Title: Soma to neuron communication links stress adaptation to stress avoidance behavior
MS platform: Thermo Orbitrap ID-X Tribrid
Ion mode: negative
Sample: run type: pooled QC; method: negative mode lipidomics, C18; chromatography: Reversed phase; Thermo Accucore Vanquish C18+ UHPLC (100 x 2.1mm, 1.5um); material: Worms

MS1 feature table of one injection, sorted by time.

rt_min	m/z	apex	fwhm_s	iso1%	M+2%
13.55	782.569	2.2e5	9	54	-
13.55	673.504	1.5e5	37	67	-
13.55	437.306	1.3e5	8	-	-
13.55	698.512	1.1e5	11	-	-
13.57	792.554	1.3e5	9	50	-
13.57	836.542	1.2e5	11	56	-
13.57	729.625	8.1e4	8	-	-
13.57	900.593	4.8e4	6	-	-
13.62	628.552	2.0e5	9	51	-
13.62	848.541	1.4e5	9	49	-
13.62	744.554	1.3e5	17	54	-
13.65	906.621	3.1e5	9	69	20
13.65	810.564	2.3e5	11	53	-
13.65	952.624	1.2e5	9	50	-
13.67	699.520	3.2e5	8	63	-
13.67	453.431	8.8e4	8	-	-
13.67	686.269	6.5e4	9	-	-
13.70	626.536	2.6e5	9	40	-
13.70	762.543	2.2e5	9	44	-
13.70	566.515	1.2e5	9	38	-
13.70	712.526	8.2e4	12	-	-
13.70	289.992	4.4e4	46	-	-
13.70	289.998	4.3e4	40	-	-
13.73	774.543	1.8e5	8	54	-
13.73	964.624	1.5e5	9	64	-
13.73	416.021	9.1e4	33	-	-
13.78	436.227	4.7e4	17	-	-
13.80	690.507	3.8e5	9	38	-
13.80	830.531	3.5e5	9	50	16
13.80	1498.065	1.7e5	8	87	-
13.80	371.243	8.7e4	35	-	-
13.80	325.311	6.8e4	180	-	-
13.80	485.275	6.6e4	65	-	-
13.80	688.529	6.4e4	8	-	-
13.80	711.520	6.1e4	12	-	-
13.80	759.517	5.7e4	9	-	-
13.80	515.322	5.7e4	29	-	-
13.80	559.276	5.5e4	29	-	-
13.80	589.323	5.2e4	30	-	-
13.80	453.358	4.8e4	14	-	-
13.83	939.664	1.7e5	9	47	-
13.83	343.212	1.3e5	563	-	-
13.83	662.511	1.0e5	12	-	-
13.83	748.483	9.7e4	6	-	-
13.83	353.269	7.3e4	122	-	-
13.83	487.218	6.5e4	32	-	-
13.83	432.232	6.0e4	35	-	-
13.83	519.317	5.9e4	90	-	-
13.83	397.259	5.6e4	76	-	-
13.83	383.316	4.9e4	59	-	-
13.83	605.317	4.3e4	9	-	-
13.83	559.348	4.3e4	24	-	-
13.85	433.207	2.6e5	684	28	-
13.85	1466.058	1.6e5	6	79	-
13.85	738.544	7.1e4	9	-	-
13.85	387.275	6.1e4	432	-	-
13.85	405.249	5.6e4	151	-	-
13.85	573.291	5.1e4	32	-	-
13.85	491.213	4.9e4	52	-	-
13.85	476.258	4.8e4	311	-	-
13.85	471.332	4.4e4	12	-	-
13.88	1493.077	8.0e4	6	-	-
13.88	411.311	6.9e4	397	-	-
13.88	499.254	5.3e4	117	-	-
13.88	478.237	5.1e4	27	-	-
13.88	603.302	5.1e4	27	-	-
13.88	439.306	4.5e4	38	-	-
13.88	525.379	4.3e4	11	-	-
13.88	399.311	4.3e4	36	-	-
13.90	629.499	1.8e5	8	-	-
13.90	798.526	1.6e5	18	56	-
13.90	459.260	1.5e5	119	31	-
13.90	519.281	1.4e5	120	29	-
13.90	1434.054	8.9e4	9	109	-
13.90	475.291	7.4e4	40	-	-
13.90	575.343	6.7e4	116	-	-
13.90	339.254	6.4e4	119	-	-
13.90	367.249	6.1e4	91	-	-
13.90	716.482	5.8e4	8	-	-
13.90	425.290	5.2e4	175	-	-
13.90	509.457	4.8e4	6	-	-
13.90	543.354	4.6e4	14	-	-
13.90	529.338	4.4e4	14	-	-
13.93	1486.085	3.5e5	8	82	34
13.93	1460.069	3.3e5	9	99	44
13.93	545.457	2.3e5	11	34	-
13.93	773.570	1.0e5	8	-	-
13.93	397.223	8.3e4	27	-	-
13.93	409.332	5.9e4	36	-	-
13.93	325.275	5.8e4	49	-	-
13.93	429.322	5.3e4	12	-	-
13.93	457.317	4.9e4	40	-	-
13.93	490.273	4.8e4	11	-	-
13.93	353.306	4.7e4	151	-	-
13.93	589.286	4.5e4	27	-	-
13.95	824.541	2.9e5	14	49	12
13.95	774.564	2.1e5	9	66	-
13.95	419.228	1.9e5	123	-	-
13.95	457.244	1.2e5	29	-	-
13.95	299.259	7.3e4	208	-	-
13.95	369.228	6.5e4	67	-	-
13.95	747.553	6.4e4	6	-	-
13.95	455.337	6.2e4	120	-	-
13.95	573.328	5.6e4	20	-	-
13.95	258.106	4.6e4	21	-	-
13.95	545.333	4.6e4	23	-	-
13.98	772.549	3.9e5	9	60	-
13.98	798.563	1.9e5	12	43	-
13.98	673.504	1.2e5	6	37	-
13.98	1490.116	1.0e5	11	121	52
13.98	517.301	1.0e5	30	-	-
13.98	359.244	6.1e4	158	-	-
13.98	701.530	6.0e4	26	-	-
13.98	439.379	4.3e4	30	-	-
13.98	513.307	4.3e4	36	-	-
13.98	416.200	4.3e4	32	-	-
14.00	803.627	1.9e5	9	54	-
14.00	790.404	1.4e5	12	53	-
14.00	914.609	1.1e5	12	62	-
14.00	802.559	6.9e4	8	-	-
14.00	543.281	5.8e4	30	-	-
14.00	290.132	4.9e4	135	-	-
14.00	404.200	4.8e4	94	-	-
14.00	455.301	4.6e4	204	-	-
14.03	302.165	4.0e5	14	23	-
14.03	345.191	1.5e5	687	-	-
14.03	762.544	5.6e4	14	-	-
14.03	483.369	5.4e4	53	-	-
14.06	812.580	9.4e4	14	-	-
14.06	261.171	4.6e4	88	-	-
14.08	598.542	1.1e5	6	-	-
14.08	796.585	6.8e4	11	-	-
14.08	363.184	6.5e4	11	-	-
14.08	469.317	5.4e4	12	-	-
14.08	303.173	5.0e4	8	-	-
14.08	397.296	5.0e4	46	-	-
14.08	301.155	4.6e4	9	-	-
14.08	281.176	4.6e4	20	-	-
14.11	926.609	3.3e5	11	68	16
14.11	830.592	7.4e4	11	-	-
14.11	304.166	6.0e4	11	-	-
14.11	381.301	5.3e4	35	-	-
14.11	437.239	4.9e4	50	-	-
14.13	847.581	9.0e4	8	52	-
14.13	787.596	8.9e4	6	-	-
14.16	736.528	2.7e5	12	46	-
14.16	615.520	1.7e5	8	-	-
14.16	792.553	7.0e4	6	-	-
14.16	784.585	5.7e4	15	-	-
14.18	738.544	1.5e5	8	47	-
14.18	704.523	1.3e5	9	48	-
14.18	808.584	9.4e4	9	59	-
14.18	764.560	5.8e4	6	-	-
14.21	848.541	1.2e5	8	-	-
14.21	683.582	6.7e4	6	-	-
14.26	832.547	1.9e5	8	47	-
14.26	597.492	1.5e5	6	-	-
14.26	653.572	8.1e4	8	-	-
14.26	836.613	5.9e4	8	-	-
14.28	915.640	1.7e5	11	62	-
14.28	727.546	6.3e4	8	-	-
14.31	816.620	2.1e5	9	60	-
14.31	806.591	1.2e5	9	-	-
14.31	828.575	1.1e5	12	42	-
14.31	798.526	1.1e5	9	-	-
14.31	697.561	9.1e4	6	-	-
14.31	427.233	7.3e4	208	-	-
14.31	649.504	6.0e4	14	-	-
14.33	789.564	7.3e4	6	-	-
14.33	295.119	5.2e4	72	-	-
14.33	507.281	4.9e4	11	-	-
14.36	699.617	1.7e5	6	-	-
14.36	761.593	1.6e5	8	50	-
14.36	940.624	1.1e5	15	56	-
14.36	682.562	9.4e4	6	-	-
14.36	415.161	5.2e4	21	-	-
14.36	453.358	4.8e4	29	-	-
14.38	774.564	4.0e5	9	40	-
14.38	685.562	2.9e5	8	50	-
14.38	661.504	2.4e5	15	41	-
14.38	675.533	2.3e5	9	45	41
14.38	914.609	8.6e4	9	-	-
14.38	295.155	4.3e4	18	-	-
14.41	894.621	3.2e5	9	65	-
14.44	896.637	2.3e5	9	62	20
14.44	764.559	1.9e5	9	-	-
14.44	493.462	1.2e5	12	-	-
14.44	675.475	1.1e5	8	-	-
14.44	862.557	9.5e4	8	-	-
14.44	701.560	6.4e4	6	-	-
14.44	855.631	5.8e4	6	-	-
14.44	549.255	4.5e4	23	-	-
14.46	313.078	3.4e5	8	-	-
14.46	702.495	1.9e5	9	54	-
14.46	686.511	1.9e5	8	-	-
14.46	642.567	1.5e5	8	-	-
14.46	685.504	1.2e5	9	-	-
14.46	297.047	1.1e5	6	-	-
14.46	806.531	9.8e4	8	-	-
14.46	365.267	8.3e4	43	-	-
